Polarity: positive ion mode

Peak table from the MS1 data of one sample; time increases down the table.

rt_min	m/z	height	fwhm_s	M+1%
0.12	112.951	1.4e1	4	-
0.14	139.959	2.0e1	3	-
0.19	130.964	4.1e1	18	-
0.21	112.954	1.4e1	20	-
0.22	143.953	2.0e1	7	-
0.25	128.949	4.5e1	7	-
0.26	128.947	4.8e1	5	-
0.34	186.955	2.1e1	8	-
0.34	139.959	1.5e1	4	-
0.36	117.933	2.6e1	17	-
0.36	143.960	1.9e1	2	-
0.40	145.927	2.9e1	10	-
0.43	117.937	2.2e1	3	-
0.46	130.962	4.7e1	7	-
0.46	128.947	3.9e1	6	-
0.48	145.933	3.1e1	6	-
0.49	143.955	2.1e1	5	-
0.52	186.954	3.8e1	3	-
0.52	157.997	1.4e1	4	-
0.54	143.960	1.6e1	4	-
0.57	128.947	4.4e1	12	-
0.58	117.931	2.4e1	8	-
0.61	139.964	1.5e1	5	-
0.62	130.964	3.7e1	5	-
0.63	186.952	2.2e1	4	-
0.68	146.161	6.1e1	3	-
0.70	356.918	2.4e1	3	-
0.71	444.823	8.3e1	4	-
0.71	555.846	7.9e1	2	-
0.71	756.829	7.8e1	3	-
0.71	557.847	7.1e1	3	-
0.71	753.847	6.3e1	3	-
0.71	583.882	6.2e1	3	-
0.71	727.836	5.5e1	4	-
0.71	129.020	4.6e1	4	-
0.71	482.845	4.5e1	3	-
0.71	724.833	3.8e1	5	-
0.71	110.676	3.8e1	3	-
0.71	758.810	3.6e1	4	-
0.71	559.828	3.4e1	3	-
